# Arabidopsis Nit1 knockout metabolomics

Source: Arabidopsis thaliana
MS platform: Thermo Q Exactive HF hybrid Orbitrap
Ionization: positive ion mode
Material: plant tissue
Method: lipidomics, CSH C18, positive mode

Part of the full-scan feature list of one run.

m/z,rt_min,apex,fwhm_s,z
426.7733,3.09,4.8e5,3,2
814.5586,3.09,4.6e5,8,1
579.4272,3.09,4.4e5,2,2
808.5580,3.09,3.7e5,3,-
629.2746,3.09,3.5e5,2,-
1061.3497,3.09,3.4e5,2,-
599.4105,3.10,3.1e6,2,-
450.3795,3.10,2.0e6,3,1
415.3423,3.10,5.6e5,3,-
433.3529,3.10,5.2e5,3,1
214.1056,3.10,4.0e5,16,-
581.3995,3.10,3.3e5,3,-
379.2636,3.11,2.2e6,2,1
363.2686,3.11,9.5e5,2,1
366.2643,3.11,8.7e5,21,-
557.4139,3.11,5.0e5,2,2
790.5596,3.11,4.4e5,2,1
637.4244,3.11,4.0e5,4,1
361.2529,3.11,3.5e5,2,-
301.1414,3.11,3.5e6,4,1
456.4208,3.11,3.7e5,3,1
226.9516,3.11,3.5e5,5,-
535.4013,3.12,4.6e5,2,-
815.4934,3.12,4.6e5,2,-
337.2531,3.13,5.9e5,2,1
513.3875,3.13,4.4e5,2,-
440.7891,3.13,3.4e5,2,2
623.4080,3.14,2.5e6,7,1
489.2806,3.14,2.2e6,4,1
341.2689,3.14,5.6e5,2,-
757.4660,3.14,4.8e5,3,1
209.0810,3.14,4.0e5,3,-
846.4623,3.14,4.0e5,1,-
646.4847,3.14,3.8e5,2,-
479.2518,3.14,2.1e6,3,1
236.1679,3.14,2.0e6,23,1
811.4974,3.14,1.7e6,2,-
812.5039,3.14,1.6e6,2,1
567.4208,3.14,1.4e6,2,1
788.5445,3.14,9.1e5,2,1
770.5339,3.14,7.5e5,2,-
483.2637,3.14,6.6e5,2,1
754.4663,3.14,5.2e5,2,-
405.3198,3.14,4.6e5,2,-
1071.5693,3.15,1.6e6,2,3
1077.2448,3.15,4.1e5,2,3
443.3488,3.15,3.9e5,3,1
778.5091,3.16,9.1e5,2,1
214.0707,3.16,3.8e5,1,-
485.3608,3.17,4.2e6,2,1
437.2669,3.17,3.2e6,3,1
783.4664,3.17,2.5e6,2,1
463.3788,3.17,2.3e6,2,1
826.5604,3.17,1.2e6,2,1
1156.3333,3.17,1.0e6,2,-
1157.0022,3.17,9.2e5,2,-
1156.6672,3.17,9.2e5,2,-
127.7018,3.17,6.7e5,2,-
786.5290,3.17,6.2e5,3,1
480.4053,3.17,5.3e5,2,-
140.0683,3.17,4.2e5,3,-
265.2529,3.17,3.8e5,3,-
427.3570,3.17,4.0e5,2,-
650.4639,3.18,1.3e6,2,-
214.1018,3.18,1.1e6,22,-
160.0230,3.18,4.8e5,7,-
826.5212,3.19,1.8e6,2,1
844.4974,3.19,6.2e5,2,1
849.4524,3.19,4.7e5,2,-
567.4421,3.19,4.2e5,2,-
359.3161,3.19,9.4e5,2,-
852.5776,3.19,3.6e5,3,1
918.6621,3.20,3.0e6,2,1
920.1675,3.20,1.3e6,2,-
599.4107,3.20,1.1e6,4,-
150.3536,3.20,9.2e5,2,-
491.3526,3.20,6.7e5,2,1
150.3575,3.20,5.8e5,2,-
341.3057,3.20,4.5e5,2,-
150.6044,3.20,3.9e5,2,-
981.7178,3.20,3.7e5,2,1
803.4931,3.20,3.3e5,3,-
600.4176,3.21,3.0e6,5,-
828.4943,3.21,2.7e6,2,-
833.4497,3.21,7.8e5,2,1
951.5662,3.21,6.5e5,2,-
855.4313,3.21,6.3e5,2,1
385.3108,3.21,4.4e5,2,-
843.5239,3.21,3.9e5,2,1
129.1024,3.21,3.7e5,92,-
822.5651,3.21,3.6e5,3,1
310.3108,3.22,2.9e6,2,1
780.5267,3.22,2.8e6,3,1
666.4716,3.22,2.4e6,2,1
812.5446,3.22,2.1e6,4,1
722.4768,3.22,1.6e6,2,1
818.5308,3.22,7.1e5,3,1
688.4535,3.22,7.0e5,2,-
325.2209,3.22,5.9e5,5,-
242.1209,3.22,5.0e5,169,-
